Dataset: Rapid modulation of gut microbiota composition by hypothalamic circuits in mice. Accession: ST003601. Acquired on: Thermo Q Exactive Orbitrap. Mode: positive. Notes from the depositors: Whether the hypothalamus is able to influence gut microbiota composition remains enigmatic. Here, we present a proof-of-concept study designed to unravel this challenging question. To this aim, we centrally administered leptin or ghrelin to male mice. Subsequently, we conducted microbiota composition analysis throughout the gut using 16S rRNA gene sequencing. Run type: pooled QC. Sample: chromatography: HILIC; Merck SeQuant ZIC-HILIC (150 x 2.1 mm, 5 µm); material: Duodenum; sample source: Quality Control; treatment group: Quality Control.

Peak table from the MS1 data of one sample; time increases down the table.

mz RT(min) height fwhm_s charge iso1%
73.0760 7.64 5.7e5 13 - -
374.2533 7.64 5.3e5 13 - -
142.0263 7.64 3.3e5 20 - -
538.4017 7.64 2.9e5 10 - -
342.1905 7.64 1.9e5 13 - -
614.3297 7.64 1.9e5 10 - -
195.1226 7.64 1.8e5 72 - -
330.1906 7.64 1.4e5 16 - -
145.1334 7.64 1.4e5 65 - -
500.3038 7.64 1.2e5 10 - -
106.0524 7.64 9.1e4 36 - -
517.3303 7.64 6.1e4 23 - -
168.0654 7.64 6.1e4 20 - -
112.0869 7.64 5.6e4 46 - -
89.0708 7.64 5.5e4 42 - -
157.0972 7.64 5.1e4 59 - -
124.1001 7.64 4.4e4 105 - -
304.2113 7.70 9.0e5 13 - -
415.2909 7.70 7.5e5 20 - -
768.5527 7.70 3.4e5 13 - -
304.1020 7.70 2.7e5 16 - -
124.0756 7.70 1.5e5 20 - -
102.1277 7.70 1.4e5 39 - -
81.0422 7.70 1.2e5 39 - -
219.1357 7.70 1.1e5 13 - -
218.1244 7.70 9.7e4 13 - -
486.3279 7.70 8.8e4 23 - -
82.0526 7.70 8.6e4 117 - -
128.0705 7.70 8.4e4 33 - -
151.0964 7.70 8.2e4 62 - -
124.0869 7.70 7.2e4 33 - -
105.9534 7.70 6.2e4 42 - -
227.1752 7.70 6.0e4 23 - -
256.1751 7.70 5.4e4 49 - -
107.0603 7.70 5.3e4 78 - -
214.1436 7.70 5.0e4 42 - -
125.1072 7.70 4.6e4 26 - -
183.9886 7.70 4.2e4 29 - -
122.0844 7.70 3.9e4 62 - -
318.1810 7.75 1.2e6 10 - -
90.0913 7.75 9.9e5 82 - -
88.0868 7.75 7.3e5 10 - -
116.0706 7.75 6.7e5 68 - -
376.2225 7.75 6.4e5 13 1 22
508.3396 7.75 5.5e5 16 - -
67.0418 7.75 4.9e5 26 - -
130.1087 7.75 3.4e5 72 - -
86.0599 7.75 2.7e5 68 - -
194.0480 7.75 2.4e5 19 - -
159.0651 7.75 1.3e5 13 - -
85.0284 7.75 1.3e5 13 - -
150.0583 7.75 1.2e5 82 - -
459.3169 7.75 1.1e5 13 - -
232.1673 7.75 9.9e4 13 - -
288.1799 7.75 9.1e4 16 - -
131.0926 7.75 8.0e4 33 - -
604.3157 7.75 7.8e4 16 - -
168.1229 7.75 7.8e4 59 - -
148.0968 7.75 7.8e4 26 - -
212.1492 7.75 6.9e4 65 - -
143.0815 7.75 6.4e4 65 - -
96.0574 7.75 6.2e4 95 - -
226.0119 7.75 5.1e4 46 - -
332.2173 7.75 4.9e4 20 - -
132.0768 7.75 4.6e4 59 - -
123.0996 7.75 4.1e4 52 - -
188.1279 7.80 9.6e5 13 - -
413.2753 7.80 5.8e5 13 - -
348.1943 7.80 3.3e5 13 - -
171.1491 7.80 2.8e5 65 - -
70.0651 7.80 2.3e5 23 - -
447.2621 7.80 1.9e5 13 - -
122.0270 7.80 1.8e5 33 - -
83.0672 7.80 1.7e5 46 - -
506.3235 7.80 1.5e5 10 - -
371.3262 7.80 1.3e5 23 - -
69.0448 7.80 1.2e5 39 - -
141.1022 7.80 9.4e4 36 - -
113.0708 7.80 7.2e4 62 - -
83.0701 7.80 6.9e4 39 - -
138.0548 7.80 6.7e4 42 - -
80.0368 7.80 6.3e4 131 - -
97.0760 7.80 6.2e4 55 - -
526.3594 7.80 6.1e4 23 - -
476.3068 7.80 5.1e4 36 - -
68.0496 7.80 4.8e4 65 - -
157.1417 7.80 3.5e4 26 - -
116.0817 7.80 3.2e4 33 - -
233.1494 7.86 6.9e5 13 - -
160.0776 7.86 5.7e5 13 - -
160.0970 7.86 4.3e5 13 - -
160.1443 7.86 2.7e5 16 - -
394.1794 7.86 2.6e5 13 - -
204.1229 7.86 2.5e5 19 - -
230.1517 7.86 1.4e5 10 - -
123.0854 7.86 8.3e4 62 - -
89.5066 7.86 7.3e4 81 - -
119.0896 7.86 6.1e4 65 - -
93.0447 7.86 6.1e4 98 - -
141.9583 7.86 5.1e4 65 - -
84.0574 7.91 1.2e6 13 - -
110.0200 7.91 9.4e5 65 - -
206.0446 7.91 7.7e5 10 - -
146.1175 7.91 6.2e5 13 - -
435.2601 7.91 5.5e5 13 - -
343.2951 7.91 5.3e5 13 - -
64.0160 7.91 5.2e5 29 - -
101.0597 7.91 3.1e5 13 - -
449.2755 7.91 2.9e5 23 - -
496.3757 7.91 2.8e5 13 - -
360.2026 7.91 1.9e5 13 - -
61.0287 7.91 1.9e5 46 - -
268.1035 7.91 1.8e5 26 - -
274.1757 7.91 1.8e5 13 - -
194.1174 7.91 1.6e5 65 - -
130.0611 7.91 1.1e5 39 - -
115.0865 7.91 1.1e5 46 - -
145.1083 7.91 8.9e4 19 - -
117.0658 7.91 7.5e4 65 - -
270.1333 7.91 7.1e4 29 - -
178.1226 7.91 6.8e4 39 - -
109.0223 7.91 6.6e4 75 - -
115.0755 7.91 6.2e4 23 - -
171.1129 7.91 6.2e4 16 - -
169.0971 7.91 6.0e4 46 - -
181.9882 7.91 5.8e4 75 - -
97.0396 7.91 4.7e4 49 - -
75.0553 7.91 4.6e4 29 - -
182.9850 7.97 1.0e6 46 - -
316.1751 7.97 6.9e5 13 - -
401.2755 7.97 5.9e5 13 - -
141.1134 7.97 4.6e5 62 - -
83.0803 7.97 3.9e5 36 - -
72.0808 7.97 3.6e5 16 - -
105.0423 7.97 3.5e5 39 - -
120.0808 7.97 3.2e5 13 - -
128.0818 7.97 2.8e5 13 - -
317.2262 7.97 2.6e5 39 - -
138.0913 7.97 1.9e5 13 - -
104.1069 7.97 1.9e5 72 - -
79.9898 7.97 1.7e5 62 - -
433.2468 7.97 1.2e5 23 - -
185.1285 7.97 1.2e5 20 - -
111.0552 7.97 1.1e5 39 - -
180.9896 7.97 8.0e4 46 - -
112.0757 7.97 7.7e4 39 - -
91.0947 7.97 4.8e4 55 - -
512.3441 8.02 4.6e5 17 - -
83.0405 8.02 4.4e5 43 - -
104.0705 8.02 3.9e5 65 - -
155.0814 8.02 1.7e5 10 - -
445.3016 8.02 1.2e5 26 - -
81.0475 8.02 1.2e5 23 - -
224.0115 8.02 1.2e5 88 - -
138.9953 8.02 5.7e4 62 - -
304.1751 8.08 8.1e5 13 - -
838.6284 8.08 5.0e5 13 1 42
408.2487 8.08 1.1e5 20 - -
106.0526 8.08 5.6e4 17 - -
794.6043 8.13 5.8e5 13 - -
413.2755 8.13 3.7e5 13 - -
387.2596 8.19 5.7e5 13 - -
768.5524 8.19 3.6e5 17 - -
350.2069 8.19 2.5e5 39 - -
770.6008 8.19 1.5e5 13 - -
83.0664 8.19 1.2e5 75 - -
184.0723 8.24 1.4e5 17 - -
399.2591 8.30 4.4e5 20 1 21
116.1069 8.35 1.2e6 13 - -
346.2325 8.35 5.2e5 10 - -
92.0020 8.35 4.7e5 23 - -
334.1789 8.35 3.1e5 23 - -
443.2856 8.35 1.5e5 13 - -
76.0757 8.41 3.0e5 19 - -
336.1892 8.46 4.3e5 29 - -
132.1089 8.56 1.2e6 9 - -
243.1825 8.56 1.1e6 12 - -
263.1381 8.56 9.4e5 16 1 27
60.0446 8.56 6.7e5 36 - -
320.1634 8.56 3.2e5 16 - -
530.2962 8.56 2.7e5 22 - -
429.2697 8.56 2.5e5 32 - -
75.0311 8.56 1.9e5 19 - -
205.1195 8.56 1.9e5 35 - -
197.0007 8.56 1.8e5 32 - -
240.1017 8.62 1.2e6 10 - -
288.1910 8.62 1.2e6 16 - -
110.0198 8.62 7.5e5 38 - -
385.2435 8.62 7.1e5 16 - -
64.0159 8.62 5.0e5 16 - -
132.1117 8.62 4.0e5 19 - -
360.2119 8.62 2.8e5 16 - -
417.2706 8.62 2.2e5 22 - -
118.0650 8.67 1.1e6 13 - -
146.9802 8.67 6.8e5 32 - -
814.6868 8.67 6.8e5 10 - -
88.0757 8.67 4.6e5 26 - -
149.1365 8.67 3.8e5 10 - -
142.1227 8.67 3.4e5 23 - -
785.6512 8.67 2.8e5 13 - -
88.1120 8.67 2.5e5 32 - -
326.2067 8.67 2.5e5 22 - -
86.0599 8.67 2.2e5 26 - -
444.2809 8.67 1.5e5 16 - -
102.0913 8.72 8.7e5 39 - -
82.0481 8.72 8.2e5 42 - -
759.6349 8.72 3.9e5 10 - -
831.6951 8.72 2.1e5 10 - -
445.2650 8.72 1.6e5 13 - -
128.1070 8.72 1.4e5 23 - -
106.0524 8.72 1.3e5 62 - -
224.0115 8.72 1.2e5 23 - -
130.1225 8.72 7.1e4 20 - -
403.2545 8.78 9.9e5 13 1 19
138.1218 8.78 8.6e5 13 - -
318.2018 8.78 8.4e5 13 - -
173.1283 8.78 6.7e5 22 - -
675.5431 8.78 6.6e5 10 - -
345.2128 8.78 6.0e5 10 - -
141.1233 8.78 5.2e5 13 - -
67.0418 8.78 5.2e5 42 - -
300.1913 8.78 4.9e5 19 - -
312.1912 8.78 4.9e5 20 1 15
302.1494 8.78 3.7e5 13 - -
134.1175 8.78 3.5e5 10 - -
139.0749 8.78 3.2e5 19 - -
83.0569 8.78 2.8e5 16 - -
231.1699 8.78 2.8e5 13 - -
184.0647 8.78 2.4e5 10 - -
102.0662 8.78 1.8e5 62 - -
73.0760 8.78 1.4e5 13 - -
136.0755 8.78 1.0e5 20 - -
124.0757 8.78 7.0e4 16 - -
721.5839 8.83 5.7e5 13 - -
442.2656 8.83 3.4e5 10 - -
147.1146 8.83 3.3e5 13 - -
72.0808 8.83 3.2e5 20 - -
235.1108 8.83 2.4e5 16 - -
85.0671 8.83 1.1e5 58 - -
156.1383 8.83 9.5e4 23 - -
179.0637 8.83 7.2e4 78 - -
107.0603 8.83 5.6e4 49 - -
141.1134 8.89 1.0e6 26 - -
144.0807 8.89 8.0e5 16 - -
83.0578 8.89 6.8e5 36 - -
130.1086 8.89 6.0e5 23 - -
60.0810 8.89 5.6e5 16 - -
126.0661 8.89 5.1e5 26 - -
560.3073 8.89 2.6e5 13 - -
415.2546 8.89 2.4e5 23 - -
547.3593 8.89 2.0e5 13 - -
170.1175 8.89 2.0e5 20 - -
124.0586 8.89 1.6e5 26 - -
350.1739 8.89 1.6e5 10 - -
186.1124 8.89 1.5e5 23 - -
240.1088 8.89 1.5e5 10 - -
359.1034 8.89 1.2e5 16 - -
70.0652 8.89 1.0e5 23 - -
81.0252 8.89 7.3e4 78 - -
270.1332 8.89 7.0e4 16 - -
182.0480 8.94 6.3e5 20 - -
184.0722 8.94 4.1e5 23 - -
132.1381 8.94 4.0e5 13 - -
417.2340 8.94 3.1e5 10 - -
114.0549 8.94 2.4e5 10 - -
112.0756 8.94 2.3e5 23 - -
176.1280 8.94 2.0e5 20 - -
82.0418 8.94 2.0e5 315 - -
391.2004 8.94 1.9e5 13 - -
81.0420 8.94 1.3e5 20 - -
474.2912 8.94 1.0e5 13 - -
630.3081 9.00 8.6e5 10 - -
538.3859 9.00 6.7e5 13 - -
550.3861 9.00 4.2e5 10 - -
83.0679 9.00 6.9e4 26 - -
134.0811 9.00 6.0e4 32 - -
84.0574 9.05 9.2e5 122 1 5
60.0574 9.05 3.7e5 20 - -
134.1174 9.05 2.8e5 13 - -
659.3385 9.05 1.5e5 20 - -
171.1126 9.05 1.0e5 13 - -
95.0634 9.05 6.1e4 36 - -
518.3235 9.11 1.0e6 20 1 30
67.0418 9.11 4.5e5 13 - -
104.0900 9.11 2.8e5 16 - -
113.0709 9.11 1.9e5 16 - -
433.2657 9.11 1.8e5 23 - -
478.3291 9.11 1.4e5 13 - -
574.3167 9.16 1.2e6 13 - -
468.3082 9.16 1.1e6 10 - -
482.3240 9.16 9.0e5 10 - -
104.0528 9.16 8.8e5 10 - -
151.0579 9.16 7.2e5 13 - -
177.0434 9.16 5.4e5 13 - -
109.0633 9.16 5.2e5 10 - -
102.0549 9.16 4.8e5 16 - -
83.0807 9.16 3.4e5 33 - -
157.0714 9.16 3.4e5 10 - -
151.0552 9.16 3.2e5 10 - -
147.0764 9.16 3.1e5 10 - -
130.0499 9.16 2.4e5 16 - -
233.1347 9.16 1.0e5 13 - -
168.0764 9.16 5.7e4 36 - -
168.0655 9.21 4.0e5 10 - -
486.2915 9.21 3.8e5 10 - -
350.1737 9.21 3.4e5 13 - -
156.0659 9.21 2.6e5 13 - -
130.0611 9.21 2.1e5 42 - -
155.0750 9.21 1.9e5 13 - -
114.0549 9.21 1.7e5 16 - -
61.0106 9.21 1.6e5 19 - -
560.3071 9.21 1.5e5 16 - -
320.2065 9.21 1.1e5 13 - -
145.0971 9.21 7.8e4 19 - -
97.0396 9.21 4.9e4 61 - -
274.1758 9.27 8.4e5 13 1 16
286.1757 9.27 8.1e5 13 1 13
61.0399 9.27 7.3e5 19 - -
145.1335 9.27 6.5e5 13 - -
83.0578 9.27 6.1e5 23 - -
198.0972 9.27 5.9e5 10 - -
163.0535 9.27 5.2e5 13 - -
144.1213 9.27 3.8e5 13 - -
250.1282 9.27 3.2e5 16 - -
331.1970 9.27 3.1e5 10 - -
344.1636 9.27 3.0e5 16 - -
787.6039 9.27 2.1e5 42 - -
502.2868 9.27 2.0e5 13 - -
358.1969 9.27 1.2e5 13 - -
264.1440 9.27 1.1e5 19 - -
213.9828 9.27 1.0e5 68 - -
172.9563 9.27 9.3e4 52 - -
194.0481 9.27 9.0e4 19 - -
256.1421 9.27 8.1e4 10 - -
232.1178 9.27 6.8e4 16 - -
393.2128 9.27 6.5e4 26 - -
95.0563 9.27 4.4e4 39 - -
102.0913 9.32 1.3e6 19 - -
202.1185 9.32 9.6e5 26 - -
297.1442 9.32 5.5e5 13 - -
318.1478 9.32 4.4e5 10 - -
470.3335 9.32 4.3e5 16 - -
88.0393 9.32 3.7e5 93 - -
72.0808 9.32 3.6e5 29 - -
371.2284 9.32 2.5e5 16 - -
130.1086 9.32 2.3e5 22 - -
430.2653 9.32 2.2e5 16 - -
352.1863 9.32 2.0e5 22 - -
461.2598 9.32 1.8e5 26 - -
140.0818 9.32 1.6e5 16 - -
187.1077 9.32 1.5e5 45 - -
182.0811 9.32 1.5e5 16 - -
470.2971 9.32 1.4e5 13 - -
120.1059 9.32 1.3e5 19 - -
120.0971 9.32 1.3e5 16 - -
132.0767 9.32 1.0e5 42 - -
143.0814 9.32 9.2e4 48 - -
247.1109 9.32 8.2e4 29 - -
176.1281 9.32 7.7e4 16 - -
717.3347 9.32 7.6e4 13 - -
579.3498 9.32 7.6e4 16 - -
70.0647 9.32 6.7e4 35 - -
421.2108 9.32 6.6e4 32 - -
98.0601 9.32 5.0e4 51 - -
178.1226 9.32 5.0e4 32 - -
155.1178 9.32 4.8e4 42 - -
181.9881 9.32 4.8e4 16 - -
559.3450 9.32 4.6e4 29 - -
155.0814 9.32 4.5e4 26 - -
281.1492 9.37 7.2e5 10 - -
401.2389 9.37 1.9e5 35 - -
121.0990 9.37 8.4e4 19 - -
270.1334 9.37 6.8e4 26 - -
138.9952 9.37 6.1e4 35 - -
115.0632 9.37 4.9e4 36 - -
180.9897 9.37 4.6e4 39 - -
217.1545 9.43 8.5e5 13 - -
304.1862 9.43 5.5e5 42 - -
477.2817 9.43 4.6e5 13 - -
167.0484 9.43 4.5e5 13 - -
407.2285 9.43 1.4e5 19 - -
117.1024 9.43 1.0e5 32 - -
67.0292 9.43 8.6e4 78 - -
501.3025 9.43 5.4e4 16 - -
120.0655 9.48 9.6e5 13 - -
377.1846 9.48 7.5e5 10 - -
105.1104 9.48 6.6e5 26 - -
144.0655 9.48 6.1e5 13 - -
61.0399 9.48 5.7e5 32 - -
128.0817 9.48 5.2e5 13 - -
434.2065 9.48 4.9e5 16 - -
87.0440 9.48 3.6e5 13 - -
86.0599 9.48 3.2e5 29 - -
446.2603 9.48 2.6e5 22 - -
300.1997 9.48 1.7e5 19 - -
186.1125 9.48 1.2e5 19 - -
160.0968 9.48 9.5e4 13 - -
442.2654 9.48 9.2e4 22 - -
84.0443 9.48 6.6e4 65 - -
159.1240 9.48 6.3e4 39 - -
